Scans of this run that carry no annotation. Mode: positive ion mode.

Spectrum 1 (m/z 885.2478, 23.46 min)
mzs <- c(483.3494, 591.2740, 679.7946, 725.6271, 742.5415, 752.4971, 769.7021, 771.8288, 781.8164, 783.7179, 794.1989, 796.8589, 797.8858, 800.7557, 803.5034, 806.5781, 811.7992, 822.8782, 824.0518, 825.4520, 837.6698, 838.7534, 850.6027, 853.7036, 854.6131, 866.8220, 867.7092, 868.6420)
intensities <- c(14, 13, 13, 17, 16, 20, 15, 14, 26, 20, 18, 16, 15, 38, 16, 14, 14, 15, 49, 59, 15, 19, 38, 12, 12, 48, 100, 59)

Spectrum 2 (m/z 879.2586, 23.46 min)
mzs <- c(266.9697, 285.2620, 341.0856, 396.4659, 429.0779, 515.3903, 530.5952, 575.4032, 591.3886, 633.4327, 635.5981, 646.3359, 670.7461, 679.6645, 742.4904, 744.7272, 788.5945, 794.4512, 809.4677, 819.8492, 821.9162, 843.1609, 843.9401, 844.5821, 850.8920, 860.9794, 861.6743, 862.5663)
intensities <- c(11, 9, 11, 10, 13, 9, 12, 8, 10, 11, 8, 18, 10, 11, 14, 14, 16, 17, 13, 24, 9, 41, 9, 10, 25, 18, 100, 56)

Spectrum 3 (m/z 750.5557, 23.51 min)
mzs <- c(494.3687, 498.4788, 551.2613, 579.4963, 607.0673, 614.3997, 617.5660, 630.0528, 636.4620, 656.5805, 663.4180, 665.0781, 666.0139, 669.6053, 687.3964, 689.3693, 690.5317, 691.5383, 692.4581, 696.7366, 697.4688, 707.7320, 715.3083, 723.4664, 731.5188, 732.4604, 733.5647, 742.6925)
intensities <- c(11, 11, 12, 17, 14, 16, 11, 11, 10, 11, 75, 35, 12, 10, 46, 20, 62, 34, 35, 10, 11, 15, 100, 15, 28, 98, 79, 19)

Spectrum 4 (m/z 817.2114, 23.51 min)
mzs <- c(105.9006, 296.1385, 375.9673, 461.2224, 502.6925, 631.8882, 739.5194, 743.8591, 757.5001, 772.2841, 798.5750, 799.5797)
intensities <- c(9, 10, 9, 11, 10, 11, 66, 10, 16, 12, 100, 30)

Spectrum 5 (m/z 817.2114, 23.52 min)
mzs <- c(184.0483, 469.2841, 561.1832, 649.2196, 669.6205, 683.4075, 684.3824, 687.4484, 729.5229, 731.8659, 732.6392, 739.4213, 742.7948, 743.5260, 754.8047, 755.6432, 756.5168, 757.4487, 758.5466, 759.9119, 770.7490, 775.4750, 780.6945, 795.1290, 797.2672, 798.5987, 799.5255, 800.5115)
intensities <- c(6, 5, 4, 5, 5, 5, 5, 6, 4, 17, 5, 16, 6, 5, 4, 8, 28, 53, 10, 10, 7, 4, 9, 4, 7, 100, 100, 34)

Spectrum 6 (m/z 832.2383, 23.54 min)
mzs <- c(147.0654, 149.0447, 167.0552, 207.0317, 221.0841, 223.0643, 225.0426, 239.0947, 266.9986, 281.0508, 285.0094, 295.1024, 299.0612, 324.9842, 326.9654, 339.0351, 341.0170, 344.9755, 355.0695, 359.0284, 400.9837, 415.0363, 418.9948, 429.0888, 460.9503, 475.0026, 489.0556)
intensities <- c(11, 29, 3, 7, 47, 1, 15, 14, 11, 48, 19, 2, 31, 2, 7, 1, 26, 7, 100, 17, 13, 26, 4, 6, 2, 2, 2)

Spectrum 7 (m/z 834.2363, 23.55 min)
mzs <- c(147.0656, 149.0447, 207.0316, 221.0842, 222.0851, 223.0793, 225.0425, 239.0947, 266.9981, 281.0503, 282.0502, 283.0472, 285.0085, 287.0049, 299.0608, 300.0610, 301.0590, 341.0162, 342.0170, 343.0163, 355.0695, 356.0700, 357.0670, 359.0293, 361.0241, 415.0370, 416.0382, 417.0345)
intensities <- c(20, 59, 10, 75, 18, 15, 17, 20, 17, 63, 23, 28, 26, 11, 40, 18, 13, 33, 15, 19, 100, 56, 74, 14, 16, 20, 17, 22)

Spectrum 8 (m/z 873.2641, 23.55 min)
mzs <- c(309.1744, 351.0848, 466.9946, 502.3405, 509.5095, 563.2805, 570.5989, 574.1448, 597.5179, 669.3585, 699.9241, 700.6862, 716.8067, 742.5879, 759.4263, 783.0157, 783.8746, 808.9603, 811.8473, 812.8780, 813.8439, 815.7612, 826.7180, 836.2665, 838.5401, 854.6459, 855.4609, 856.4951)
intensities <- c(25, 19, 17, 17, 25, 32, 15, 16, 20, 32, 23, 43, 17, 17, 22, 22, 24, 18, 41, 96, 15, 19, 23, 20, 69, 100, 63, 42)

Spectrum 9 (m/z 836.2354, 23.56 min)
mzs <- c(147.0661, 149.0446, 151.0417, 221.0839, 222.0844, 223.0802, 227.0384, 239.0963, 241.0911, 281.0513, 282.0518, 283.0466, 285.0076, 287.0074, 299.0629, 300.0637, 301.0596, 342.0194, 343.0165, 355.0696, 356.0699, 357.0677, 358.0667, 359.0615, 361.0236, 402.9817, 417.0334, 418.0402)
intensities <- c(17, 38, 15, 50, 17, 37, 14, 13, 12, 40, 20, 36, 13, 19, 22, 11, 22, 12, 21, 54, 47, 100, 26, 20, 18, 17, 23, 11)

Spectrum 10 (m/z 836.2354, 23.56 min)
mzs <- c(220.9383, 267.0438, 268.1317, 268.9402, 281.0689, 282.0425, 283.0597, 284.0621, 300.1161, 354.9562, 356.0446, 356.9985, 358.0746, 358.9957, 418.0438, 430.0734, 431.0149, 432.0291, 433.0295, 504.0499, 505.1510, 506.1019, 507.0666, 578.9725, 581.1334, 778.5208, 817.8704, 819.0170)
intensities <- c(4, 5, 5, 9, 13, 9, 16, 3, 4, 39, 58, 100, 40, 31, 3, 9, 7, 9, 7, 4, 9, 6, 11, 5, 8, 3, 4, 9)

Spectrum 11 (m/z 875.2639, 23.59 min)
mzs <- c(282.0196, 408.3409, 511.4111, 564.2256, 611.2191, 678.6631, 689.8102, 701.7955, 716.5522, 731.6639, 757.9843, 792.7216, 797.9263, 801.5987, 813.8207, 814.8075, 815.8352, 826.8643, 828.8299, 830.2216, 833.3586, 839.2434, 840.6368, 842.3285, 851.7644, 856.8418, 857.7944, 858.7772)
intensities <- c(20, 28, 20, 23, 30, 27, 20, 27, 31, 20, 28, 24, 27, 29, 25, 75, 55, 32, 42, 39, 43, 73, 57, 53, 23, 94, 100, 28)

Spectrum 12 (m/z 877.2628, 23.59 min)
mzs <- c(251.1007, 311.1932, 442.3666, 460.2236, 537.4082, 577.5471, 587.4900, 603.4485, 604.3693, 705.0638, 716.6223, 736.9971, 760.6361, 788.6985, 791.9464, 793.4040, 814.6650, 815.8231, 816.9368, 817.5524, 818.6174, 829.2471, 840.8707, 850.8336, 855.2295, 858.6893, 859.6759, 860.6327)
intensities <- c(9, 9, 13, 11, 11, 11, 10, 16, 13, 10, 9, 9, 13, 11, 10, 13, 12, 10, 27, 58, 17, 11, 13, 17, 10, 73, 100, 34)

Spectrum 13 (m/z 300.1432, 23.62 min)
mzs <- c(112.0382, 114.1027, 139.0785, 142.0088, 155.1936, 165.8438, 169.1051, 174.9315, 176.1436, 189.0954, 214.0251, 216.1009, 225.1679, 226.2357, 229.1672, 240.0188, 241.3030, 242.1457, 245.2080, 258.3121, 259.2566, 264.2519, 265.0111, 268.3134, 272.1444, 273.0597, 282.2107, 283.1686)
intensities <- c(5, 18, 7, 17, 5, 7, 7, 8, 17, 5, 20, 27, 20, 5, 6, 29, 7, 10, 10, 33, 13, 7, 7, 9, 11, 8, 100, 36)

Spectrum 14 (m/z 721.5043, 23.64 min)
mzs <- c(109.1007, 115.8442, 123.0414, 181.0834, 195.7832, 197.0757, 295.9939, 349.4104, 357.1436, 367.1779, 367.8519, 371.1615, 386.1245, 549.3104, 605.3768, 636.4446, 639.0952, 661.4387, 667.4945)
intensities <- c(62, 43, 73, 96, 49, 55, 63, 50, 81, 66, 53, 91, 67, 69, 79, 50, 54, 100, 86)

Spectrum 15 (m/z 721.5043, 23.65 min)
mzs <- c(343.0919, 347.3298, 373.1976, 387.0817, 493.3838, 531.4477, 591.2889, 595.3160, 617.4908, 621.4185, 634.2795, 636.1928, 642.6799, 643.9971, 647.4001, 658.4492, 660.4208, 661.3966, 662.4904, 663.3953, 674.6240, 685.4258, 686.4657, 687.0942, 694.6425, 702.6387, 703.6026, 704.5377)
intensities <- c(12, 14, 12, 14, 8, 10, 31, 14, 13, 9, 10, 47, 12, 12, 17, 8, 14, 82, 15, 8, 9, 25, 16, 27, 22, 41, 100, 52)

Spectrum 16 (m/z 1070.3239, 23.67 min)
mzs <- c(340.9783, 341.9825, 355.0996, 356.0529, 370.9919, 372.1661, 429.1307, 430.0945, 445.1519, 446.1561, 504.1050, 885.6332, 939.9160, 957.6356, 983.1318, 997.1645, 998.1033, 1009.0267, 1010.0132, 1010.9030, 1011.8994, 1012.8943, 1024.8916, 1025.8271, 1028.9342, 1052.8688, 1053.8458, 1054.8528)
intensities <- c(22, 22, 38, 28, 81, 26, 45, 31, 62, 31, 18, 18, 24, 17, 26, 22, 24, 34, 42, 59, 67, 20, 29, 41, 24, 100, 97, 22)

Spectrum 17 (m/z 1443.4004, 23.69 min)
mzs <- c(341.0374, 342.8944, 355.1183, 356.1998, 359.0728, 416.7020, 429.1127, 430.1331, 431.1807, 447.1511, 503.1362, 504.4168, 505.2022, 651.9680, 727.0954, 800.0745, 873.8025, 891.0728, 947.1455, 1037.1484, 1039.3986, 1112.9459, 1168.8685, 1381.9850, 1392.9589, 1407.5344, 1408.7257, 1409.4454)
intensities <- c(37, 11, 32, 47, 10, 8, 52, 16, 17, 5, 35, 10, 8, 4, 6, 6, 12, 6, 7, 15, 5, 11, 16, 8, 16, 45, 68, 100)

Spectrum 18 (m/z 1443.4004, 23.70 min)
mzs <- c(325.1297, 326.0788, 326.8647, 341.0579, 355.0783, 356.1047, 371.1425, 429.0766, 430.1198, 446.3395, 503.0420, 504.1019, 504.7883, 576.9702, 578.2048, 650.5814, 725.1851, 890.4491, 962.1945, 1168.6210, 1170.2393, 1185.5024, 1378.9313, 1379.7810, 1392.0796, 1406.3042, 1407.4742, 1408.4033)
intensities <- c(4, 5, 4, 11, 60, 22, 8, 39, 13, 8, 31, 11, 7, 7, 6, 12, 3, 5, 3, 4, 5, 3, 3, 8, 10, 15, 50, 100)

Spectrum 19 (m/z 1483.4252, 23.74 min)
mzs <- c(371.0974, 869.8221, 1050.8040, 1121.0084, 1123.9163, 1150.0358, 1157.0247, 1260.8713, 1378.8578, 1393.9440, 1409.2012, 1425.9257, 1440.6533, 1445.4512, 1464.7295, 1465.8363)
intensities <- c(100, 92, 25, 50, 42, 12, 46, 26, 72, 83, 44, 86, 15, 51, 46, 44)

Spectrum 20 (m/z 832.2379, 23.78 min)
mzs <- c(147.0654, 149.0447, 167.0551, 207.0321, 209.0117, 221.0841, 223.0630, 225.0426, 239.0947, 266.9985, 281.0509, 285.0095, 295.1030, 299.0613, 326.9650, 341.0172, 344.9761, 355.0695, 359.0280, 400.9838, 415.0363, 418.9952, 429.0879, 460.9492, 475.0060, 489.0546)
intensities <- c(11, 30, 3, 6, 1, 47, 2, 14, 13, 12, 50, 21, 2, 29, 7, 28, 7, 100, 17, 13, 24, 3, 7, 2, 2, 2)

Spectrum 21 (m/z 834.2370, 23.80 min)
mzs <- c(147.0657, 149.0447, 207.0313, 221.0841, 222.0851, 223.0809, 225.0430, 239.0948, 266.9979, 281.0508, 282.0508, 283.0489, 285.0100, 299.0616, 300.0612, 301.0595, 341.0171, 342.0176, 343.0151, 355.0695, 356.0705, 357.0672, 359.0294, 361.0255, 400.9850, 415.0357, 416.0360, 417.0348)
intensities <- c(21, 63, 9, 73, 18, 12, 28, 22, 12, 67, 25, 28, 23, 41, 16, 15, 27, 13, 18, 100, 51, 73, 16, 13, 13, 29, 13, 20)

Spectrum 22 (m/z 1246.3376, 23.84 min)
mzs <- c(357.1129, 786.6069, 896.5037, 899.4904, 968.9194, 1009.9787, 1035.0040, 1036.9756, 1040.8606, 1045.8966, 1066.9713, 1077.3240, 1091.5397, 1102.7411, 1146.1729, 1149.9656, 1161.6440, 1162.6136, 1165.0449, 1184.0212, 1187.1429, 1187.7485, 1189.1503, 1203.8043, 1208.4069, 1217.0642, 1228.9313, 1229.8199)
intensities <- c(29, 26, 16, 21, 21, 19, 27, 16, 24, 15, 19, 17, 31, 26, 24, 17, 20, 18, 39, 20, 37, 30, 20, 22, 14, 24, 100, 51)

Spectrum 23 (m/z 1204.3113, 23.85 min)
mzs <- c(267.0044, 268.9990, 281.0477, 341.0739, 355.1010, 356.0539, 370.1711, 371.0796, 372.1479, 428.9255, 430.3259, 445.1436, 446.1239, 675.6686, 817.5787, 1016.9041, 1067.1178, 1074.8395, 1086.9037, 1118.7081, 1120.3491, 1131.0586, 1144.7970, 1150.6805, 1159.8811, 1162.1376, 1186.9906, 1187.9905)
intensities <- c(32, 17, 37, 39, 55, 54, 22, 74, 34, 46, 36, 55, 31, 24, 18, 17, 25, 23, 19, 26, 29, 27, 48, 34, 19, 16, 100, 97)

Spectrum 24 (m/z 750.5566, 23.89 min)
mzs <- c(524.3223, 569.4763, 579.1919, 584.3849, 607.2483, 620.4348, 635.2161, 659.9711, 663.2412, 664.6375, 665.4626, 669.4831, 676.2409, 687.5169, 688.3752, 689.4296, 690.3718, 691.1407, 692.3503, 697.5076, 714.4106, 715.5974, 723.7391, 731.7513, 732.5452, 733.6467, 741.4176, 742.0524)
intensities <- c(11, 8, 12, 9, 12, 9, 9, 13, 31, 10, 25, 11, 11, 13, 8, 8, 30, 21, 46, 12, 25, 61, 15, 35, 100, 51, 10, 11)

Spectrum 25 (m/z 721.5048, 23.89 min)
mzs <- c(123.0419, 137.0574, 207.0260, 255.1198, 260.7135, 343.6521, 357.1493, 371.1618, 372.1678, 432.1106, 456.3532, 464.8079, 545.0962, 549.3060, 551.2206, 661.4250)
intensities <- c(76, 94, 68, 75, 65, 53, 84, 96, 98, 60, 58, 66, 57, 100, 64, 94)

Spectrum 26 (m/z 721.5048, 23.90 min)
mzs <- c(371.2150, 387.2676, 401.1133, 489.5531, 499.1523, 503.3363, 547.2269, 597.5822, 604.4655, 615.4885, 633.3845, 634.4955, 636.2615, 637.0540, 647.2673, 660.5743, 661.4483, 663.3989, 664.3049, 665.4565, 675.5381, 685.3143, 686.1077, 686.7625, 694.5153, 702.8025, 703.5524, 704.5098)
intensities <- c(15, 15, 20, 10, 10, 13, 14, 14, 18, 21, 16, 11, 27, 22, 17, 13, 82, 26, 10, 14, 31, 35, 13, 19, 15, 72, 100, 66)

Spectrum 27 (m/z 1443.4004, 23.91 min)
mzs <- c(369.2776, 431.3047, 473.4223, 503.5369, 703.2040, 783.8525, 843.6517, 881.1742, 949.4034, 983.8969, 1011.9174, 1045.8077, 1113.8054, 1123.7455, 1252.3115, 1271.9702, 1299.2671, 1301.4752, 1313.9691, 1315.9790, 1352.7269, 1359.7703, 1384.3661, 1388.2737, 1401.9912, 1409.0879, 1416.0170, 1426.0446)
intensities <- c(27, 51, 54, 35, 33, 49, 25, 34, 50, 39, 29, 35, 85, 34, 47, 35, 27, 24, 65, 54, 29, 28, 70, 33, 26, 57, 56, 100)

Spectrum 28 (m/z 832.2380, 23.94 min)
mzs <- c(147.0655, 149.0446, 167.0552, 207.0318, 209.0123, 221.0840, 223.0639, 225.0424, 239.0946, 266.9987, 281.0507, 285.0092, 295.1022, 299.0611, 326.9651, 341.0172, 344.9759, 355.0692, 359.0281, 373.0801, 400.9837, 415.0360, 418.9964, 429.0880, 460.9499, 474.9990, 489.0553)
intensities <- c(11, 34, 4, 7, 1, 50, 1, 18, 14, 13, 52, 22, 2, 32, 7, 28, 9, 100, 18, 1, 15, 26, 4, 7, 1, 2, 2)

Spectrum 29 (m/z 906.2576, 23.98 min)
mzs <- c(147.0654, 149.0447, 167.0550, 207.0320, 209.0109, 221.0841, 223.0630, 225.0426, 239.0947, 266.9987, 281.0508, 285.0092, 295.1026, 299.0613, 324.9864, 326.9653, 341.0172, 344.9762, 355.0695, 359.0281, 400.9837, 415.0363, 418.9940, 429.0879, 460.9450, 475.0020, 489.0553, 534.9712)
intensities <- c(15, 46, 5, 13, 2, 70, 2, 35, 21, 16, 54, 26, 5, 34, 3, 6, 83, 7, 100, 54, 23, 21, 5, 32, 2, 6, 3, 2)

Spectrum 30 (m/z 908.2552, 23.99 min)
mzs <- c(147.0653, 149.0446, 207.0321, 221.0841, 222.0845, 223.0805, 225.0425, 239.0947, 266.9987, 281.0508, 282.0514, 283.0478, 285.0092, 299.0612, 341.0171, 342.0177, 343.0155, 355.0693, 356.0699, 357.0672, 359.0281, 360.0285, 361.0255, 400.9840, 415.0352, 429.0879, 430.0884, 431.0862)
intensities <- c(23, 68, 18, 100, 22, 19, 45, 22, 18, 61, 23, 21, 30, 35, 81, 36, 41, 93, 44, 48, 53, 22, 27, 17, 15, 24, 15, 23)

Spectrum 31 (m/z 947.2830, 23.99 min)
mzs <- c(386.2702, 411.1629, 451.1904, 474.2164, 509.4357, 613.3903, 625.0809, 669.5991, 672.7294, 674.6273, 699.7397, 716.7057, 735.5233, 740.3735, 752.6613, 824.7175, 863.8821, 871.6901, 872.7144, 885.1925, 886.6586, 889.6214, 900.3810, 911.7109, 916.5575, 928.7811, 929.7610, 930.5907)
intensities <- c(16, 12, 14, 17, 13, 8, 9, 12, 18, 13, 16, 9, 14, 17, 9, 23, 34, 23, 25, 14, 47, 7, 10, 30, 8, 100, 50, 14)

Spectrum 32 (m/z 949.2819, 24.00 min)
mzs <- c(349.0101, 369.2678, 414.1584, 419.0945, 429.1753, 529.0142, 615.5346, 800.5532, 812.6291, 817.2073, 819.7879, 820.6180, 824.4797, 826.6123, 837.5701, 842.6657, 886.1112, 889.5275, 902.0595, 906.2444, 910.6667, 914.5369, 922.3239, 930.7152, 931.5082, 932.6068, 933.9108)
intensities <- c(18, 30, 60, 34, 26, 25, 29, 5, 51, 54, 48, 58, 20, 63, 11, 30, 9, 18, 24, 41, 27, 29, 64, 13, 100, 63, 28)

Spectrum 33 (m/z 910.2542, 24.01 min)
mzs <- c(147.0654, 149.0446, 221.0841, 222.0844, 223.0805, 225.0428, 227.0390, 239.0945, 281.0509, 282.0512, 283.0480, 285.0092, 299.0608, 300.0624, 301.0583, 341.0168, 342.0173, 343.0148, 344.0164, 355.0697, 356.0699, 357.0668, 358.0675, 359.0310, 360.0292, 361.0253, 402.9799, 431.0848)
intensities <- c(31, 83, 92, 42, 42, 45, 24, 29, 62, 35, 46, 28, 35, 23, 30, 65, 47, 85, 22, 72, 65, 100, 34, 37, 29, 54, 24, 29)

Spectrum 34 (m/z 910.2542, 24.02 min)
mzs <- c(221.1233, 267.0210, 267.8839, 268.9098, 280.9795, 282.0190, 283.0053, 297.0830, 326.9622, 340.9511, 341.9397, 342.9890, 343.9219, 344.9027, 354.9446, 355.9995, 356.9811, 357.9840, 359.0377, 360.9009, 428.9621, 429.9919, 431.0035, 431.9904, 433.0608, 504.8608, 506.1613, 893.1121)
intensities <- c(3, 8, 3, 4, 8, 6, 9, 3, 5, 15, 11, 20, 12, 4, 28, 23, 45, 15, 14, 3, 37, 45, 100, 39, 40, 8, 4, 6)

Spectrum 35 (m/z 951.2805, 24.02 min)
mzs <- c(322.1556, 324.9204, 389.4317, 398.3428, 404.4191, 431.0252, 601.5176, 653.1965, 692.2276, 709.6139, 766.9136, 811.6223, 820.6511, 834.6769, 840.0936, 848.1049, 860.5693, 865.6064, 891.1575, 911.2148, 912.5336, 913.3527, 915.3682, 915.9702, 932.7759, 933.7499)
intensities <- c(10, 18, 60, 26, 44, 15, 32, 27, 7, 64, 22, 20, 6, 42, 11, 15, 31, 7, 20, 90, 12, 6, 42, 7, 29, 100)

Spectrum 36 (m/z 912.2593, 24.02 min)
mzs <- c(149.0446, 151.0412, 221.0838, 222.0840, 223.0808, 225.0436, 227.0389, 281.0511, 282.0523, 283.0484, 301.0595, 341.0154, 342.0158, 343.0150, 344.0152, 345.0126, 355.0694, 356.0695, 357.0673, 358.0667, 359.0645, 361.0271, 362.0261, 363.0224, 431.0854, 433.0848, 896.1885, 897.1965)
intensities <- c(82, 42, 94, 40, 61, 48, 32, 39, 30, 68, 30, 37, 36, 100, 53, 58, 36, 45, 96, 57, 63, 53, 42, 32, 29, 26, 35, 36)

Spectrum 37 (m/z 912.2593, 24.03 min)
mzs <- c(268.9063, 280.9642, 281.9714, 282.9493, 283.9680, 284.9466, 340.9488, 341.9692, 342.9235, 343.9338, 344.9493, 354.9941, 356.0150, 356.9708, 357.9836, 358.9928, 360.0039, 361.0262, 428.9884, 429.9997, 431.0150, 432.0084, 433.0118, 433.9999, 434.9940, 506.0490, 507.0405, 894.9880)
intensities <- c(7, 7, 6, 11, 7, 7, 11, 13, 29, 17, 15, 20, 23, 49, 34, 30, 11, 9, 23, 35, 100, 83, 97, 33, 15, 7, 7, 13)

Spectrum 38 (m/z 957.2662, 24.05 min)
mzs <- c(547.3712, 637.2861, 671.7911, 697.5789, 755.9661, 821.4973, 825.7502, 828.3784, 844.7407, 850.8765, 869.8959, 872.1019, 880.4991, 883.0706, 893.8187, 895.1306, 896.6537, 897.7272, 898.9285, 899.8316, 900.9075, 903.9701, 910.7641, 911.7059, 914.8809, 921.2580, 938.7698, 939.7717)
intensities <- c(8, 9, 9, 10, 16, 10, 19, 8, 9, 8, 15, 19, 13, 11, 9, 10, 32, 45, 11, 9, 8, 9, 62, 38, 9, 10, 100, 93)

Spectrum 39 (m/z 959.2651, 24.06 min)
mzs <- c(374.1586, 481.3389, 581.2676, 589.4966, 631.5195, 651.7477, 683.4033, 687.6608, 725.4166, 829.3373, 867.5703, 869.7288, 874.0487, 881.0054, 881.8128, 884.7393, 895.6402, 897.8153, 898.7867, 899.6261, 900.6077, 912.6737, 913.7693, 923.7057, 926.7072, 940.1462, 940.7669, 941.6293)
intensities <- c(9, 11, 8, 8, 12, 8, 10, 9, 10, 18, 10, 11, 22, 8, 9, 17, 9, 8, 51, 24, 9, 46, 10, 8, 9, 11, 100, 97)

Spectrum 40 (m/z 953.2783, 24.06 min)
mzs <- c(413.4636, 529.7095, 618.3088, 631.3384, 724.9086, 747.4554, 753.5672, 763.5723, 765.5213, 779.8881, 823.6448, 845.6718, 846.7153, 875.2228, 876.6887, 877.7238, 892.9780, 893.7592, 895.8326, 905.6375, 906.6552, 913.7281, 914.9721, 916.5258, 917.9998, 918.8090, 934.9863, 935.9763)
intensities <- c(11, 18, 15, 12, 20, 12, 12, 19, 18, 11, 14, 34, 38, 14, 11, 12, 12, 58, 14, 23, 15, 12, 13, 22, 17, 11, 100, 37)

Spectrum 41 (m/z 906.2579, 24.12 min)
mzs <- c(147.0653, 149.0446, 167.0547, 207.0322, 221.0842, 223.0632, 225.0427, 239.0945, 266.9988, 281.0509, 285.0093, 295.1027, 299.0612, 324.9832, 326.9658, 341.0172, 344.9761, 355.0693, 359.0282, 400.9838, 415.0361, 418.9946, 429.0881, 435.7977, 475.0011, 489.0453, 785.5746, 829.2805)
intensities <- c(15, 40, 4, 13, 70, 2, 35, 19, 15, 50, 26, 5, 30, 3, 5, 87, 7, 100, 52, 17, 19, 5, 32, 2, 7, 3, 2, 2)

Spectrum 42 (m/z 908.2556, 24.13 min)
mzs <- c(147.0653, 149.0447, 207.0318, 221.0839, 222.0847, 223.0801, 225.0425, 239.0949, 266.9992, 281.0506, 282.0510, 283.0477, 285.0091, 299.0610, 301.0582, 341.0168, 342.0169, 343.0147, 355.0688, 356.0696, 357.0664, 359.0280, 360.0276, 361.0257, 400.9842, 417.0328, 429.0875, 431.0850)
intensities <- c(21, 56, 17, 100, 18, 14, 42, 26, 14, 58, 16, 18, 25, 29, 14, 81, 30, 41, 89, 35, 43, 54, 18, 30, 14, 14, 24, 20)

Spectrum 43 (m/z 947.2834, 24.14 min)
mzs <- c(237.1914, 241.1143, 411.2871, 423.4681, 543.6403, 553.3248, 589.4893, 618.4757, 627.8272, 630.6259, 647.3678, 711.2021, 744.7208, 756.9260, 806.7963, 853.7161, 865.3842, 872.9776, 886.5316, 887.4489, 888.0548, 900.3724, 901.3152, 902.7592, 917.5381, 928.8682, 930.9091, 932.4390)
intensities <- c(25, 33, 31, 20, 26, 26, 38, 51, 35, 19, 39, 23, 74, 100, 46, 42, 39, 30, 61, 80, 52, 23, 28, 25, 27, 86, 29, 53)

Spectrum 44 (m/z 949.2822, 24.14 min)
mzs <- c(349.0800, 638.1141, 680.2528, 695.3403, 700.5884, 799.6178, 887.8005, 892.0284, 904.5665, 910.9254, 912.9967, 930.8017, 931.4694, 932.4862)
intensities <- c(17, 50, 20, 24, 33, 56, 22, 27, 14, 15, 20, 96, 100, 14)

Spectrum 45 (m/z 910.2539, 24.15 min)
mzs <- c(147.0650, 149.0445, 221.0842, 222.0850, 223.0805, 225.0430, 226.0433, 239.0938, 281.0509, 282.0506, 283.0480, 285.0103, 287.0052, 299.0622, 300.0630, 301.0577, 341.0172, 342.0170, 343.0147, 344.0139, 355.0692, 356.0695, 357.0668, 358.0669, 359.0292, 361.0247, 402.9816, 431.0860)
intensities <- c(24, 77, 96, 40, 47, 41, 23, 25, 45, 36, 47, 24, 21, 36, 22, 35, 60, 56, 78, 28, 63, 54, 100, 32, 38, 65, 23, 26)

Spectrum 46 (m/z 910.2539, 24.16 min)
mzs <- c(266.8973, 267.9625, 269.0201, 269.9106, 281.0017, 282.0239, 283.0522, 285.0090, 285.9288, 326.9389, 340.9670, 341.9396, 343.0513, 344.0025, 345.0354, 355.0638, 356.0468, 356.9937, 357.9927, 359.0052, 360.9241, 429.0419, 430.0093, 431.0093, 432.0190, 432.9554, 505.0520, 893.0195)
intensities <- c(6, 5, 5, 4, 8, 8, 7, 6, 6, 6, 19, 12, 21, 6, 7, 28, 27, 39, 13, 13, 4, 37, 42, 100, 42, 39, 9, 15)

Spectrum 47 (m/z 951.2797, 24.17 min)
mzs <- c(341.2342, 579.2676, 583.3976, 609.2887, 635.4463, 663.6730, 727.7883, 766.5175, 769.8372, 778.8297, 811.7145, 831.8253, 833.7915, 862.8292, 865.6239, 866.5541, 891.2626, 893.1801, 907.8669, 911.6794, 912.7234, 915.0254, 917.8286, 920.6024, 932.8826, 933.8582, 936.4280, 943.2787)
intensities <- c(15, 15, 15, 41, 36, 15, 18, 16, 17, 16, 52, 21, 23, 22, 68, 32, 27, 26, 42, 18, 32, 26, 15, 14, 100, 100, 16, 43)

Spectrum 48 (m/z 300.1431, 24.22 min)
mzs <- c(114.0123, 123.0025, 134.9710, 147.1178, 153.0916, 158.0391, 167.9896, 170.9456, 199.0800, 214.1706, 215.1234, 220.7874, 227.1646, 239.8798, 241.1941, 254.2562, 255.1519, 257.9943, 264.2059, 265.3006, 268.1781, 269.0126, 272.2857, 282.1654, 283.2915)
intensities <- c(5, 10, 7, 3, 2, 7, 6, 2, 1, 6, 6, 3, 7, 30, 15, 4, 2, 1, 6, 14, 3, 4, 9, 50, 100)

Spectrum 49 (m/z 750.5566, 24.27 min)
mzs <- c(307.1599, 418.2572, 518.3378, 520.4788, 607.2966, 622.3100, 629.3142, 636.3888, 662.9396, 663.6265, 665.1884, 665.9731, 687.5146, 688.6064, 689.8678, 690.6577, 691.5231, 692.5385, 697.3897, 701.2554, 704.6365, 714.2222, 715.4139, 723.5895, 731.9062, 732.5737, 733.5975, 736.0867)
intensities <- c(9, 8, 9, 9, 13, 13, 8, 8, 11, 15, 41, 9, 11, 10, 14, 25, 9, 21, 15, 9, 12, 14, 65, 8, 24, 100, 54, 9)

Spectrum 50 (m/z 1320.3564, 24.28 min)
mzs <- c(317.2013, 501.3419, 737.5494, 761.6896, 775.4593, 885.6898, 974.1282, 986.8438, 1094.0795, 1120.8744, 1151.1948, 1164.0764, 1167.8043, 1168.9917, 1185.7019, 1235.6436, 1236.9211, 1247.0392, 1259.2839, 1262.1635, 1263.7579, 1264.8003, 1277.2032, 1279.1002, 1293.0428, 1303.0060, 1303.9021, 1307.9635)
intensities <- c(19, 12, 12, 13, 15, 15, 25, 14, 17, 15, 15, 20, 12, 18, 13, 17, 16, 20, 12, 19, 19, 14, 22, 15, 15, 100, 53, 14)

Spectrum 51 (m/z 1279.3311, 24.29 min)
mzs <- c(280.9027, 324.7121, 340.9821, 355.0385, 356.0115, 356.9991, 371.0577, 373.1161, 428.8717, 429.9451, 445.0396, 446.0297, 447.0387, 701.3925, 1011.6948, 1041.1707, 1045.7136, 1067.7177, 1119.6984, 1127.5884, 1149.8667, 1191.8221, 1206.0844, 1220.0118, 1220.9208, 1261.9640, 1263.1018, 1275.0082)
intensities <- c(18, 19, 29, 100, 20, 20, 34, 18, 57, 24, 27, 20, 30, 21, 20, 17, 22, 26, 21, 26, 23, 19, 44, 58, 35, 84, 34, 18)

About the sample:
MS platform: LTQ Velos ETD
Study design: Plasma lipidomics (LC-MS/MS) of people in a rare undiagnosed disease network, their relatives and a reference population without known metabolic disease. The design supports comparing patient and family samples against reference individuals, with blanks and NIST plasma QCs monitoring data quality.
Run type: blank
Method: LC-MS/MS lipidomics positive mode
Title: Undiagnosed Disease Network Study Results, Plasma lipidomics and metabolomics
